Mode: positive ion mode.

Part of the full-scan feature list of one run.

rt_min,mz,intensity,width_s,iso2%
9.50,332.329,2.0e4,1,-
9.50,310.308,1.0e4,3,-
9.50,312.322,1.0e4,2,-
9.50,140.997,9.7e3,1,-
9.50,167.992,7.7e3,1,-
9.50,270.045,4.7e3,2,-
9.51,125.083,2.6e4,27,-
9.51,149.931,2.0e4,82,-
9.51,123.091,1.6e4,147,-
9.51,359.238,6.9e3,9,-
9.51,581.365,6.8e3,57,-
9.51,781.552,5.0e3,43,-
9.52,147.931,1.9e4,86,-
9.52,166.106,8.2e3,4,-
9.52,185.115,6.2e3,25,-
9.52,808.572,5.0e3,3,-
9.52,217.104,1.0e4,27,-
9.52,761.589,6.0e3,4,-
9.53,761.580,5.7e3,6,-
9.54,553.388,1.9e4,4,10
9.54,531.406,1.1e4,4,-
9.54,137.107,5.2e3,146,-
9.55,405.260,1.1e4,36,-
9.58,220.023,6.1e3,7,-
9.59,166.104,8.3e3,51,-
9.62,261.130,9.8e3,15,-
9.65,125.085,2.5e4,6,-
9.67,761.580,5.0e3,5,-
9.73,236.070,5.0e3,1,-
9.76,125.082,2.5e4,4,-
9.77,361.233,4.5e3,11,-
9.77,220.023,5.7e3,15,15
9.86,787.602,4.6e3,23,-
9.91,784.571,4.6e3,7,-
9.95,581.360,5.2e3,5,-
10.00,209.200,2.6e4,3,-
10.00,332.329,1.8e4,3,-
10.00,338.341,1.2e4,1,-
10.00,167.991,8.5e3,2,-
10.01,125.083,2.5e4,18,-
10.01,359.239,5.9e3,31,-
10.01,784.569,4.7e3,4,-
10.01,236.070,6.7e3,16,-
10.01,810.594,6.6e3,43,-
10.01,149.081,5.4e3,40,-
10.01,361.233,4.7e3,12,-
10.01,787.604,4.5e3,14,-
10.02,488.357,5.3e3,27,-
10.03,220.023,5.9e3,5,10
10.05,784.580,4.8e3,6,-
10.11,261.130,1.0e4,31,-
10.11,236.070,5.9e3,3,-
10.19,429.372,2.7e4,5,-
10.19,430.377,1.3e4,6,-
10.23,236.070,6.2e3,8,-
10.23,810.594,5.3e3,9,-
10.23,165.111,4.6e3,28,-
10.24,125.086,2.5e4,6,-
10.25,261.130,1.1e4,14,-
10.25,359.237,6.0e3,5,-
10.25,217.104,1.1e4,40,-
10.28,149.081,5.1e3,8,-
10.34,236.073,5.9e3,2,-
10.37,185.114,7.7e3,56,-
10.39,359.241,5.7e3,6,-
10.41,166.102,7.1e3,5,-
10.42,359.237,4.5e3,5,-
10.43,236.070,7.4e3,7,-
10.44,361.234,4.7e3,10,-
10.47,234.040,2.0e4,10,-
10.50,369.350,2.9e4,2,-
10.50,140.998,1.3e4,2,-
10.50,312.324,1.2e4,2,-
10.50,338.339,8.9e3,2,-
10.50,310.309,8.3e3,2,-
10.50,316.926,7.3e3,1,-
10.50,318.927,5.3e3,3,-
10.51,111.091,1.9e4,4,-
10.51,138.102,1.2e4,17,-
10.51,150.101,8.4e3,7,-
10.51,109.075,7.5e3,172,-
10.52,97.076,1.2e4,4,-
10.53,125.086,3.5e4,6,-
10.55,149.081,5.7e3,15,-
10.55,234.040,8.4e3,3,-
10.56,185.115,1.2e4,5,-
10.57,100.111,5.0e3,6,-
10.57,229.139,1.4e4,4,-
10.57,301.074,7.7e3,3,-
10.57,316.931,4.6e3,2,-
10.58,106.059,3.3e4,2,-
10.58,359.241,2.1e4,3,104
10.58,145.263,1.9e4,1,-
10.58,217.104,1.8e4,4,-
10.58,121.965,1.5e4,2,-
10.58,229.142,1.5e4,4,-
10.58,149.931,1.4e4,2,-
10.58,123.964,7.2e3,2,-
10.58,326.876,5.9e3,3,-
10.58,425.212,5.7e3,3,-
